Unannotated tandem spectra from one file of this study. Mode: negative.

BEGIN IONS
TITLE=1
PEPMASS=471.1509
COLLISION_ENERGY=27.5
59.0126 2
101.0233 4
117.0335 12
119.0492 69
120.0526 3
145.0286 31
163.0392 100
164.0426 6
193.0711 4
471.1508 12
END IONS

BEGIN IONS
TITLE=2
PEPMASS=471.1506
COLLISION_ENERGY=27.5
59.0125 5
71.0126 3
101.0233 3
117.0334 7
119.0492 49
145.0286 25
163.0392 100
164.0427 6
193.0711 3
471.1499 13
END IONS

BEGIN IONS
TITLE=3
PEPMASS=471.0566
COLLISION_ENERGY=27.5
59.0125 14
71.0125 13
85.0284 10
87.0074 12
135.0441 32
149.0599 100
161.0236 23
193.0501 45
237.0401 78
267.0721 13
END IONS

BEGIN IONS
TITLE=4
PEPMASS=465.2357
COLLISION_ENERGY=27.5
59.0126 66
71.0126 39
89.0232 39
101.0232 26
113.0233 16
119.0340 20
243.1599 27
345.0918 42
375.1017 23
405.2130 100
END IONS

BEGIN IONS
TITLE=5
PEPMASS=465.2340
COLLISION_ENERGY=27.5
59.0125 100
71.0126 14
89.0232 8
101.0231 9
161.0448 8
315.0875 13
327.0870 9
345.0983 21
375.1079 6
405.2130 22
END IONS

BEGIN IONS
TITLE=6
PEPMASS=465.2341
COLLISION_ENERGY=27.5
59.0125 100
71.0126 31
89.0232 31
96.9590 22
101.0232 15
113.0234 13
119.0339 13
125.0233 7
167.1070 15
405.2132 33
END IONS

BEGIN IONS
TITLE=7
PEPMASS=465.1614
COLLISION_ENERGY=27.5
59.0126 100
71.0126 47
73.0281 14
85.0283 14
99.0076 16
101.0232 21
113.0235 26
161.0448 31
423.1508 68
465.1615 59
END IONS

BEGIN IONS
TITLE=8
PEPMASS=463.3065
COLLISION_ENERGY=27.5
59.0125 29
78.9579 1
152.9949 1
313.2530 3
357.3162 9
375.3265 4
401.3060 25
402.3088 4
419.3170 4
463.3064 100
END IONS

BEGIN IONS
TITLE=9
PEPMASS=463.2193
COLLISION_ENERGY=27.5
59.0125 10
71.0126 7
87.0075 18
101.0232 5
163.0394 6
209.1178 100
210.1211 8
227.1285 15
253.0927 13
300.0274 7
END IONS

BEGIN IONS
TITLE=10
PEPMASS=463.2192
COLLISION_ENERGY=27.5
59.0125 10
71.0126 6
87.0076 7
209.1178 100
210.1213 8
227.1285 16
253.0928 14
271.0253 8
300.0274 14
301.0356 8
END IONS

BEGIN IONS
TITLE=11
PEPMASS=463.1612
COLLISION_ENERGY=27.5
87.0075 100
130.9977 23
159.0442 5
187.0390 6
187.0760 6
215.0709 9
216.0781 7
241.0869 7
366.0951 8
463.1608 48
END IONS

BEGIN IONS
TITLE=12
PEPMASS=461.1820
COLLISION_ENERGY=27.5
105.0335 9
121.0284 9
137.0235 46
139.0390 15
147.0443 100
148.0523 31
191.0344 10
192.0421 51
236.0320 15
461.1820 8
END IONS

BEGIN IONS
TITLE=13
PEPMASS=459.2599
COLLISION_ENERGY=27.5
59.0125 100
71.0126 13
73.0282 6
101.0232 9
113.0233 6
119.0492 26
135.0078 9
255.0661 26
399.2390 11
417.2495 10
END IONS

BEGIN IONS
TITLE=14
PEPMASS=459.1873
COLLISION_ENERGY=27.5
59.0125 100
71.0125 7
93.0335 13
121.0284 25
147.0443 17
173.0449 18
191.0552 25
241.1442 7
285.1344 39
459.1840 28
END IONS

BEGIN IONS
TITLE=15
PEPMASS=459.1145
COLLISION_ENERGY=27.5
59.0125 24
71.0125 35
75.0074 20
85.0282 36
87.0075 14
113.0233 46
209.0449 36
249.0614 60
267.0720 100
459.1130 31
END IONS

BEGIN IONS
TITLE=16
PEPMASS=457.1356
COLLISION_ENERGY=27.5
59.0125 10
71.0126 15
85.0283 16
113.0234 20
134.0364 100
175.0391 12
193.0500 72
263.0772 14
281.0879 36
457.1336 39
END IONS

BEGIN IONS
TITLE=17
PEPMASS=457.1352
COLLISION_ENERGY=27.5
59.0125 12
71.0124 14
119.0492 95
145.0285 61
163.0392 100
191.0706 18
235.0609 32
295.0825 41
337.0927 19
367.1036 16
END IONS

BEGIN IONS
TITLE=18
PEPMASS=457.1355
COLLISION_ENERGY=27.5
71.0126 13
85.0283 14
113.0234 18
134.0363 100
149.0600 11
175.0393 11
193.0500 74
263.0771 16
281.0879 35
457.1349 33
END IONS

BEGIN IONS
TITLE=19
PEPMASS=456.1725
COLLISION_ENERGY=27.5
61.9870 100
175.0392 2
END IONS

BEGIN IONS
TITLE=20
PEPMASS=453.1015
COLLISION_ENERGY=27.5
78.9577 90
110.9841 100
453.1049 6
END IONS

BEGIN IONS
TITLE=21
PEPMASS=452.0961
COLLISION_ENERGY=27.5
59.0125 100
71.0126 25
87.0075 98
89.0232 20
101.0233 12
109.0284 18
137.0234 85
305.0485 19
391.2335 23
392.2376 24
END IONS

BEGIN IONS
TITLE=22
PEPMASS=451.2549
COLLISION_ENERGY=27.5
59.0125 100
71.0125 18
89.0232 21
101.0233 13
113.0233 9
119.0340 10
119.0491 9
163.0393 7
331.0826 8
391.2341 23
END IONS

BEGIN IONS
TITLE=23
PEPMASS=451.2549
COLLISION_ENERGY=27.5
59.0125 100
71.0125 18
89.0232 21
101.0233 13
113.0233 9
119.0340 10
119.0491 9
163.0393 7
331.0826 8
391.2341 23
END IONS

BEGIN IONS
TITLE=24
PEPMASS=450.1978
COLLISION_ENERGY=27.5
59.0125 100
60.0159 8
61.0168 3
61.9870 43
71.0126 5
87.0076 3
101.0232 5
161.0448 3
330.0695 3
390.2210 4
END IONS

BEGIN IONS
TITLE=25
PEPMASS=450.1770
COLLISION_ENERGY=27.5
59.0126 25
61.9870 20
173.0600 43
186.0678 50
187.0756 29
227.1073 90
259.1337 39
271.0977 46
303.1239 41
347.1135 100
END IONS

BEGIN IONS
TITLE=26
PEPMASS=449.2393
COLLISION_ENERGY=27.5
59.0125 100
71.0126 14
85.0283 3
89.0232 12
101.0232 8
113.0233 6
119.0338 6
161.0447 5
179.0553 3
389.2178 9
END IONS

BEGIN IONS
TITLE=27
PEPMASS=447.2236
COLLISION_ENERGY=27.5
59.0125 100
71.0125 7
73.0281 2
89.0231 6
101.0232 6
113.0233 4
119.0337 3
161.0448 5
387.2028 9
447.2276 3
END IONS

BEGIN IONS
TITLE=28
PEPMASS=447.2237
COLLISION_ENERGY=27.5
59.0125 100
71.0125 5
89.0231 4
101.0231 3
113.0236 2
161.0445 4
207.1385 4
387.2021 3
END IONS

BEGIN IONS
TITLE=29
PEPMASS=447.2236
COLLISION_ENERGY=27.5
59.0125 100
71.0126 7
89.0231 10
101.0232 4
113.0232 3
119.0338 5
137.0235 2
179.0551 5
END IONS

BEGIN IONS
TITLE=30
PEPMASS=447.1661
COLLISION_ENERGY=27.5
87.0076 58
137.0235 33
147.0441 100
148.0523 31
173.0599 37
201.0913 31
211.1336 22
215.0707 28
243.1021 32
447.1661 95
END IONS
